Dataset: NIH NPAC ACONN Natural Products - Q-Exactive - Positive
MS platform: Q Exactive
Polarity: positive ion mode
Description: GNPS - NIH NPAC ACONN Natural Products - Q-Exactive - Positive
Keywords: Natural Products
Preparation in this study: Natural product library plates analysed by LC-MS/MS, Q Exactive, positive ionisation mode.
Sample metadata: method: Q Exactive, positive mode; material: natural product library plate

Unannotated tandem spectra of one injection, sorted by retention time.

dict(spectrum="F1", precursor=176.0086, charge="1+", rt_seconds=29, mz=np.array([116.005, 107.000, 146.007, 114.091, 113.964, 131.974, 125.011, 90.948, 150.951, 137.002, 72.937, 86.004, 61.011, 79.021, 56.965, 168.963, 97.995, 134.920, 152.990, 62.019, 152.931, 134.956]), height=np.array([100, 39, 11, 10, 8, 7, 7, 6, 6, 6, 6, 5, 4, 3, 3, 3, 3, 3, 2, 2, 2, 2]))

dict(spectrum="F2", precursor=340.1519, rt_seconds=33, mz=np.array([237.110, 153.018, 254.136, 79.022, 304.999, 215.059, 322.164, 211.132, 227.096, 244.998, 305.932, 229.256, 67.964]), height=np.array([100, 67, 34, 25, 13, 11, 9, 8, 7, 7, 7, 6, 5]))

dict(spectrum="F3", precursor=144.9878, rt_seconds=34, mz=np.array([62.019, 79.021, 114.986, 134.920, 123.991, 61.011, 90.948, 63.998, 116.909, 105.981, 72.937, 71.930, 137.943, 70.958, 108.958]), height=np.array([100, 63, 56, 45, 40, 8, 7, 5, 5, 5, 4, 3, 3, 2, 2]))

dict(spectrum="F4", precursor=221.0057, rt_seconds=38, mz=np.array([179.070, 161.002, 221.006, 151.075, 205.982, 159.007, 193.086, 61.011, 55.018, 160.952, 167.070, 91.054, 123.080]), height=np.array([100, 52, 51, 13, 10, 6, 4, 3, 3, 3, 3, 2, 2]))

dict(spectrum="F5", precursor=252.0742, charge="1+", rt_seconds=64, mz=np.array([252.074, 162.128, 224.080, 242.068]), height=np.array([100, 13, 7, 3]))

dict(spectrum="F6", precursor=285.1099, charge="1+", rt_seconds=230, mz=np.array([285.109, 270.053, 55.990]), height=np.array([100, 11, 2]))

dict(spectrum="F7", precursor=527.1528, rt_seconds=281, mz=np.array([381.059, 527.154, 169.047, 267.570, 263.347, 59.279, 79.820, 362.454, 124.324, 62.367, 69.623, 66.195]), height=np.array([100, 57, 14, 4, 4, 4, 4, 4, 4, 3, 3, 3]))

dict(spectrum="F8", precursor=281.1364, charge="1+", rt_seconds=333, mz=np.array([281.136, 266.069, 90.039, 64.010]), height=np.array([100, 32, 6, 5]))

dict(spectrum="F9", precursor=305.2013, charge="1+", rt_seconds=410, mz=np.array([305.201, 221.107, 236.131, 235.123]), height=np.array([100, 68, 13, 4]))

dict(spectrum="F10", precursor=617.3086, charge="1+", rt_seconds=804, mz=np.array([311.053, 310.045, 329.245, 617.311, 310.079, 194.128, 395.429, 337.386, 307.848, 277.909, 237.138, 159.923]), height=np.array([100, 70, 47, 12, 5, 4, 3, 3, 3, 3, 3, 3]))

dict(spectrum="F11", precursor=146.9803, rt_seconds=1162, mz=np.array([124.015, 123.964, 64.928, 142.025, 105.954, 97.008, 122.019, 146.980]), height=np.array([100, 65, 14, 13, 7, 5, 4, 3]))
